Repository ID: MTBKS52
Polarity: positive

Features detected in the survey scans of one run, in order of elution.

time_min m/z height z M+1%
9.39 128.955 5.0e1 - -
9.39 156.963 1.8e1 - -
9.39 147.057 4.1e0 - -
9.40 143.962 2.5e1 - -
9.40 223.990 1.4e1 - -
9.40 139.018 7.6e0 - -
9.41 129.038 6.1e0 - -
9.42 114.973 1.0e1 - -
9.42 148.984 6.5e0 - -
9.43 113.016 1.8e1 - -
9.43 176.982 1.3e1 - -
9.43 253.901 6.1e0 - -
9.44 241.889 4.2e1 - -
9.44 172.974 2.0e1 - -
9.44 159.978 2.0e1 - -
9.44 112.974 9.1e0 - -
9.45 141.965 7.1e1 - -
9.45 184.984 4.6e1 - -
9.46 139.024 2.1e1 - -
9.48 130.968 9.1e1 - -
9.48 130.010 1.4e1 - -
9.50 169.980 1.9e1 - -
9.50 186.005 6.1e0 - -
9.50 188.965 3.0e0 - -
9.51 140.982 1.4e1 - -
9.52 102.010 1.0e1 - -
9.52 107.076 4.1e0 - -
9.53 113.967 4.9e1 - -
9.53 111.521 3.5e1 - -
9.53 159.964 3.1e1 - -
9.54 260.890 6.1e0 - -
9.56 145.949 1.6e1 - -
9.56 142.952 1.1e1 - -
9.56 114.970 9.1e0 - -
9.56 188.979 7.1e0 - -
9.57 100.514 3.1e1 - -
9.57 130.008 1.4e1 - -
9.57 112.960 8.1e0 - -
9.58 100.509 3.1e1 - -
9.58 303.881 2.1e1 - -
9.58 129.050 1.1e1 - -
9.58 183.065 3.0e0 - -
9.59 143.961 3.1e1 - -
9.59 117.958 8.1e0 - -
9.61 139.991 2.7e1 - -
9.61 113.021 1.5e1 - -
9.61 131.981 8.1e0 - -
9.61 112.970 7.8e0 - -
9.61 112.514 1.9e1 - -
9.61 137.992 5.2e0 - -
9.61 129.031 5.1e0 - -
9.66 111.975 8.6e0 - -
9.67 130.014 1.5e1 - -
9.67 142.958 1.1e1 - -
9.68 184.992 5.8e1 - -
9.68 172.979 2.4e1 - -
9.69 141.967 7.1e1 - -
9.70 157.995 1.7e1 - -
9.70 102.023 1.3e1 - -
9.70 101.068 1.2e1 - -
9.71 111.524 3.5e1 - -
9.71 100.017 9.1e0 - -
9.71 109.533 4.1e0 - -
9.72 303.884 2.3e1 - -
9.72 100.010 9.0e0 - -
9.72 147.957 1.1e1 - -
9.73 153.973 2.0e1 - -
9.73 110.520 1.2e1 - -
9.76 184.988 7.2e1 - -
9.76 128.950 4.2e1 - -
9.76 282.915 1.3e1 - -
9.77 199.991 2.1e1 - -
9.77 113.019 1.7e1 - -
9.77 102.032 1.1e1 - -
9.78 110.020 7.6e1 - -
9.78 141.963 7.3e1 - -
9.78 114.972 1.1e1 - -
9.78 242.880 8.1e0 - -
9.78 111.524 3.4e1 - -
9.80 156.976 3.1e1 - -
9.81 110.519 1.2e1 - -
9.82 146.966 5.1e0 - -
9.86 125.968 6.1e0 - -
9.87 141.965 7.4e1 - -
9.88 129.999 1.0e1 - -
9.89 113.966 5.6e1 - -
9.89 159.966 2.3e1 - -
9.90 202.946 5.1e0 - -
9.91 117.934 9.8e0 - -
9.92 158.002 2.5e1 - -
9.94 258.905 2.1e1 - -
9.94 112.517 2.1e1 - -
9.94 187.981 1.2e1 - -
9.94 101.001 4.1e0 - -
9.96 125.975 1.2e1 - -
9.96 110.527 1.0e1 - -
9.97 156.988 1.1e1 - -
9.97 447.250 1.0e1 - -
9.98 139.028 1.3e1 - -
10.00 243.886 1.2e1 - -
10.00 186.000 5.1e0 - -
10.00 153.986 1.9e1 - -
10.01 130.970 8.7e1 - -
10.02 139.990 3.0e1 - -
10.02 160.966 9.0e0 - -
10.02 256.919 7.5e0 - -
10.03 159.965 2.0e1 - -
10.03 125.993 6.4e0 - -
10.04 113.969 3.5e1 - -
10.04 187.946 6.1e0 - -
10.05 110.022 6.8e1 - -
10.05 100.513 3.9e1 - -
10.05 157.033 1.2e1 - -
10.05 102.098 6.1e0 - -
10.05 181.991 4.1e0 - -
10.06 114.026 6.1e0 - -
10.07 149.954 1.5e1 - -
10.08 147.972 1.5e1 - -
10.08 146.978 6.1e0 - -
10.09 200.998 1.2e1 - -
10.13 117.959 8.2e0 - -
10.13 101.506 6.1e0 - -
10.14 143.054 4.0e0 - -
10.16 101.070 1.8e1 - -
10.16 188.975 8.1e0 - -
10.16 100.510 3.5e1 - -
10.17 112.520 2.5e1 - -
10.17 139.026 1.7e1 - -
10.17 113.510 4.1e0 - -
10.21 184.987 6.8e1 - -
10.21 102.028 1.2e1 - -
10.22 113.018 2.6e1 - -
10.22 141.964 8.5e1 - -
10.22 176.962 1.2e1 - -
10.23 112.515 2.4e1 - -
10.23 110.954 4.1e0 - -
10.24 113.965 4.7e1 - -
10.24 159.972 1.6e1 - -
10.25 100.011 1.0e1 - -
10.28 154.993 2.6e1 - -
10.28 165.987 1.5e1 - -
10.28 143.043 8.1e0 - -
10.28 161.003 5.1e0 - -
10.29 130.970 8.5e1 - -
10.29 111.974 1.2e1 - -
10.30 110.017 4.9e1 - -
10.30 109.026 7.6e0 - -
10.31 100.512 3.4e1 - -
10.31 112.522 2.4e1 - -
10.31 153.972 2.3e1 - -
10.31 171.997 1.9e1 - -
10.31 145.943 1.6e1 - -
10.31 114.976 9.1e0 - -
10.32 128.954 3.3e1 - -
10.32 155.027 5.8e0 - -
10.33 147.045 6.1e0 - -
10.33 243.892 1.1e1 - -
10.34 139.033 1.2e1 - -
10.37 303.894 2.6e1 - -
10.37 115.967 1.6e1 - -
10.37 176.993 6.1e0 - -
10.38 113.969 3.8e1 - -
10.38 144.977 9.1e0 - -
10.38 145.950 1.8e1 - -
10.41 156.985 2.2e1 - -
10.41 346.287 9.3e0 - -
10.42 112.951 7.1e0 - -
10.42 148.957 5.1e0 - -
10.44 171.992 2.0e1 - -
10.44 172.978 1.9e1 - -
10.45 100.012 1.2e1 - -
10.47 148.471 3.0e0 - -
10.49 128.956 3.7e1 - -
10.49 100.513 3.7e1 - -
10.49 112.521 2.4e1 - -
10.50 145.955 1.7e1 - -
10.50 124.951 6.1e0 - -
10.51 109.523 5.1e0 - -
10.52 129.040 1.1e1 - -
10.52 130.005 1.0e1 - -
10.52 111.856 3.0e0 - -
10.53 184.992 6.4e1 - -
10.53 113.018 3.0e1 - -
10.54 113.967 4.2e1 - -
10.54 100.509 3.9e1 - -
10.54 185.976 9.0e0 - -
10.55 153.985 2.3e1 - -
10.55 102.034 1.4e1 - -
10.56 143.963 3.2e1 - -
10.56 109.530 5.9e0 - -
10.56 137.972 5.1e0 - -
10.56 111.624 4.1e0 - -
10.57 101.506 4.1e0 - -
10.59 110.020 7.8e1 - -
10.60 195.987 8.1e0 - -
10.60 184.987 8.7e1 - -
10.60 109.022 8.7e0 - -
10.61 140.988 2.9e1 - -
10.62 254.907 8.9e0 - -
10.64 242.886 9.1e0 - -
10.64 129.033 6.3e0 - -
10.64 110.514 6.1e0 - -
10.66 153.981 1.4e1 - -
10.68 182.981 4.6e1 - -
10.68 154.998 1.8e1 - -
10.68 144.978 9.7e0 - -
10.68 143.057 4.1e0 - -
10.70 241.885 4.1e1 - -
10.70 699.312 1.1e1 - -
10.70 102.508 7.1e0 - -
10.72 172.983 2.5e1 - -
10.72 243.881 1.7e1 - -
10.72 147.967 1.2e1 - -
10.74 111.523 4.4e1 - -
10.75 101.013 9.1e0 - -
10.76 154.991 3.0e1 - -
10.76 153.991 1.6e1 - -
10.76 165.991 1.2e1 - -
10.76 113.967 4.1e1 - -
10.77 154.996 3.0e1 - -
10.78 110.536 6.2e0 - -
10.79 128.955 3.4e1 - -
10.79 195.995 4.1e0 - -
10.80 110.021 7.8e1 - -
10.81 102.019 1.1e1 - -
10.82 143.957 3.0e1 - -
10.82 112.518 2.5e1 - -
10.82 116.976 3.0e0 - -
10.82 139.019 1.5e1 - -
10.82 129.040 8.1e0 - -
10.82 109.521 5.1e0 - -
10.82 110.960 5.1e0 - -
10.84 139.988 4.0e1 - -
10.84 187.991 8.1e0 - -
10.85 113.019 2.5e1 - -
10.85 147.972 1.4e1 - -
10.86 142.983 2.0e1 - -
10.86 112.963 1.0e1 - -
10.87 143.964 2.8e1 - -
10.87 111.523 3.9e1 - -
10.87 139.997 2.1e1 - -
10.87 129.047 1.1e1 - -
10.88 130.973 7.0e1 - -
10.88 109.015 1.1e1 - -
10.89 100.510 4.1e1 - -
10.89 128.954 3.1e1 - -
10.89 159.971 2.7e1 - -
10.89 360.840 3.0e0 - -
10.91 111.608 5.1e0 - -
10.92 111.517 3.2e1 - -
10.93 142.992 1.6e1 - -
10.93 113.531 4.1e0 - -
10.93 112.519 2.5e1 - -
10.93 101.512 8.1e0 - -
10.93 112.468 4.1e0 - -
10.96 100.013 1.1e1 - -
10.97 154.992 2.7e1 - -
10.97 101.069 2.1e1 - -
10.97 151.979 3.9e0 - -
10.98 130.968 5.9e1 - -
10.99 112.519 3.4e1 - -
11.00 148.971 9.3e0 - -
11.00 101.007 7.1e0 - -
11.01 159.969 2.5e1 - -
11.01 149.951 1.2e1 - -
11.02 182.977 4.4e1 - -
11.02 113.967 3.6e1 - -
11.04 111.523 5.1e1 - -
11.04 114.021 9.1e0 - -
11.04 102.087 7.1e0 - -
11.04 117.960 6.1e0 - -
11.05 110.523 9.1e0 - -
11.06 186.004 1.0e1 - -
11.07 112.071 5.1e0 - -
11.08 158.000 1.9e1 - -
11.08 173.007 1.0e1 - -
11.09 101.074 1.8e1 - -
11.09 114.980 8.9e0 - -
11.09 172.975 2.1e1 - -
11.10 110.024 7.3e1 - -
11.10 181.987 6.0e0 - -
11.11 141.963 8.0e1 - -
11.11 113.964 5.3e1 - -
11.11 140.997 2.9e1 - -
11.11 100.016 1.5e1 - -
11.12 100.510 4.5e1 - -
11.12 128.958 3.6e1 - -
11.12 145.935 1.3e1 - -
11.13 130.031 6.1e0 - -
11.14 130.969 5.9e1 - -
11.15 129.047 8.9e0 - -
11.16 114.972 1.4e1 - -
11.17 182.981 4.9e1 - -
11.17 101.047 1.3e1 - -
11.18 143.959 2.7e1 - -
11.18 100.013 1.1e1 - -
11.19 101.041 5.1e0 - -
11.20 140.966 1.0e1 - -
11.20 102.035 1.1e1 - -
11.24 112.960 1.3e1 - -
11.25 111.975 1.0e1 - -
11.26 142.962 1.2e1 - -
11.26 147.956 8.1e0 - -
11.26 154.988 3.3e1 - -
11.26 258.894 2.7e1 - -
11.26 156.980 1.9e1 - -
11.27 112.515 2.5e1 - -
11.27 119.051 7.1e0 - -
11.27 117.950 6.1e0 - -
11.29 144.983 1.6e1 - -
11.29 157.053 7.8e0 - -
11.29 291.895 7.1e0 - -
11.30 389.796 6.1e0 - -
11.31 236.947 1.5e1 - -
11.31 115.968 1.8e1 - -
11.31 353.250 7.1e0 - -
11.33 125.968 8.1e0 - -
11.34 184.989 8.6e1 - -
11.34 143.954 3.1e1 - -
11.34 169.985 1.4e1 - -
11.35 130.012 1.3e1 - -
11.35 125.960 1.2e1 - -
11.36 111.523 4.5e1 - -
11.36 100.011 1.6e1 - -
11.36 200.013 5.1e0 - -
11.37 154.980 2.7e1 - -
11.39 130.969 7.1e1 - -
11.40 112.968 7.8e0 - -
11.41 478.294 4.7e1 - -
11.41 223.984 2.3e1 - -
11.41 101.072 1.7e1 - -
11.42 224.021 1.1e1 - -
11.42 159.949 8.6e0 - -
11.42 108.020 6.1e0 - -
11.43 143.961 4.0e1 - -
11.43 153.981 2.0e1 - -
11.43 187.981 1.2e1 - -
11.44 129.049 9.0e0 - -
11.45 113.018 2.9e1 - -
11.45 254.910 1.2e1 - -
11.46 141.959 7.0e1 - -
11.46 100.513 4.5e1 - -
11.46 188.974 1.4e1 - -
11.48 113.970 3.3e1 - -
11.48 178.987 6.1e0 - -
11.49 113.964 3.2e1 - -
11.49 112.521 2.7e1 - -
11.49 521.392 1.9e1 - -
11.50 165.981 1.5e1 - -
11.51 156.978 2.2e1 - -
11.51 113.533 5.1e0 - -
11.52 166.963 4.1e0 - -
11.53 130.965 4.6e1 - -
11.53 275.880 7.1e0 - -
11.54 112.526 2.5e1 - -
11.54 185.989 1.0e1 - -
11.54 130.012 1.0e1 - -
11.54 102.510 6.1e0 - -
11.56 521.329 1.6e1 - -
11.58 148.971 6.3e0 - -
11.59 101.084 1.4e1 - -
11.59 254.922 9.4e0 - -
11.59 112.959 6.1e0 - -
11.59 124.969 5.1e0 - -
11.59 182.982 6.1e1 - -
11.59 112.513 2.3e1 - -
11.59 101.067 1.7e1 - -
11.60 100.508 4.6e1 - -
11.60 145.923 7.7e0 - -
11.60 190.990 7.1e0 - -
11.61 172.003 1.7e1 - -
11.61 102.026 8.1e0 - -
11.62 141.966 8.4e1 - -
11.62 100.019 1.5e1 - -
11.62 102.517 1.0e1 - -
11.64 190.990 7.1e0 - -
11.66 141.961 7.1e1 - -
11.66 115.973 1.3e1 - -
11.66 110.520 1.3e1 - -
11.69 115.967 1.6e1 - -
11.69 102.031 1.3e1 - -
11.69 137.970 6.1e0 - -
11.70 288.890 4.4e0 - -
11.70 139.028 1.6e1 - -
11.70 101.507 7.2e0 - -
11.71 520.346 7.3e1 - -
11.72 111.521 5.2e1 - -
11.72 130.973 4.2e1 - -
11.72 108.967 5.1e0 - -
11.73 284.914 2.0e1 - -
11.73 140.955 1.8e1 - -
11.73 100.015 1.5e1 - -
11.73 537.288 1.0e1 - -
11.73 483.417 3.0e0 - -
11.74 101.071 2.4e1 - -
11.74 101.514 7.1e0 - -
11.74 234.935 5.1e0 - -
11.75 151.958 8.3e0 - -
11.76 223.998 4.2e1 - -
11.76 110.516 7.8e0 - -
